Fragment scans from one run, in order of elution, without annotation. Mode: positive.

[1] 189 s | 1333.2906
1) {287.053, 999}
2) {288.058, 157}
3) {535.102, 72}
4) {667.151, 161}
5) {668.151, 48}

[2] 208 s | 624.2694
1) {287.035, 72}
2) {289.052, 246}
3) {357.203, 999}
4) {358.204, 208}
5) {359.217, 602}
6) {360.221, 128}
7) {375.213, 264}
8) {376.215, 73}
9) {537.267, 160}
10) {540.005, 120}
11) {579.276, 282}
12) {580.278, 129}
13) {622.028, 848}
14) {624.270, 286}

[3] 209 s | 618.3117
1) {163.146, 300}
2) {189.125, 314}
3) {217.121, 999}
4) {235.132, 312}
5) {289.939, 309}
6) {301.212, 287}
7) {317.207, 320}
8) {355.187, 297}
9) {357.202, 268}
10) {415.966, 322}
11) {455.984, 291}
12) {477.988, 541}
13) {540.004, 741}
14) {558.012, 656}

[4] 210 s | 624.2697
1) {287.034, 54}
2) {289.052, 88}
3) {357.202, 368}
4) {358.205, 91}
5) {359.217, 244}
6) {360.221, 67}
7) {375.211, 71}
8) {475.992, 55}
9) {477.988, 61}
10) {540.006, 199}
11) {558.013, 58}
12) {579.274, 104}
13) {622.029, 999}
14) {624.272, 133}

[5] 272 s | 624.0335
1) {289.936, 30}
2) {331.952, 33}
3) {393.970, 50}
4) {415.968, 41}
5) {455.983, 54}
6) {475.991, 34}
7) {477.989, 53}
8) {540.004, 201}
9) {558.016, 36}
10) {622.028, 999}
11) {624.032, 42}

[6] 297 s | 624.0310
1) {331.954, 46}
2) {393.970, 43}
3) {415.967, 45}
4) {455.984, 36}
5) {475.991, 53}
6) {477.988, 65}
7) {540.008, 161}
8) {558.015, 80}
9) {622.029, 999}
10) {624.034, 32}

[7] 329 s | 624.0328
1) {351.962, 36}
2) {455.988, 45}
3) {475.989, 46}
4) {477.989, 62}
5) {540.004, 136}
6) {558.017, 83}
7) {622.029, 999}
8) {624.035, 32}

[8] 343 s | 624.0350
1) {393.969, 74}
2) {413.972, 36}
3) {455.986, 45}
4) {475.996, 47}
5) {477.988, 61}
6) {540.004, 198}
7) {541.009, 34}
8) {558.020, 35}
9) {622.029, 999}
10) {624.028, 37}

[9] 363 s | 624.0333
1) {393.968, 38}
2) {413.977, 31}
3) {455.986, 31}
4) {475.990, 84}
5) {477.990, 41}
6) {540.005, 112}
7) {541.000, 35}
8) {558.014, 83}
9) {622.029, 999}

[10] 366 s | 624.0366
1) {331.953, 37}
2) {393.968, 74}
3) {413.981, 35}
4) {415.969, 48}
5) {455.984, 51}
6) {475.997, 55}
7) {477.987, 72}
8) {540.006, 144}
9) {558.014, 40}
10) {622.030, 999}
11) {624.036, 39}

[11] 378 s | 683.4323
1) {683.434, 999}
2) {683.522, 52}

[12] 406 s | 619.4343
1) {289.938, 480}
2) {351.954, 257}
3) {393.969, 414}
4) {413.975, 267}
5) {415.972, 280}
6) {455.988, 248}
7) {475.994, 276}
8) {477.988, 383}
9) {540.006, 999}
10) {558.012, 467}

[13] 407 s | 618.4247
1) {290.925, 310}
2) {413.983, 319}
3) {475.992, 338}
4) {540.005, 999}
5) {558.017, 746}

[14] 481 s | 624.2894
1) {413.975, 76}
2) {475.993, 67}
3) {477.989, 117}
4) {540.006, 230}
5) {545.253, 385}
6) {546.258, 152}
7) {547.255, 70}
8) {558.013, 69}
9) {573.249, 143}
10) {574.253, 78}
11) {605.273, 172}
12) {606.276, 102}
13) {622.030, 999}
14) {624.287, 119}

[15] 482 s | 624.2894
1) {289.936, 54}
2) {351.963, 69}
3) {393.969, 108}
4) {477.988, 68}
5) {540.003, 184}
6) {541.009, 69}
7) {545.256, 283}
8) {558.013, 70}
9) {573.249, 80}
10) {574.252, 59}
11) {605.281, 108}
12) {606.282, 54}
13) {622.029, 999}
14) {624.288, 78}

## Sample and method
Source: Capsicum annuum
MS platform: maXis
Preparation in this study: Tissue extracted in 2:2:1 ethyl acetate:methanol:water with bead beating, dried, resuspended in 9:1 methanol:water; C18 Kinetex UHPLC, water/acetonitrile formic acid gradient, Bruker maXis QTOF ESI positive DDA.
Method: maXis QTOF, C18, positive mode
Material: leaf
Study: 3D Nightshade MaXis
Tags: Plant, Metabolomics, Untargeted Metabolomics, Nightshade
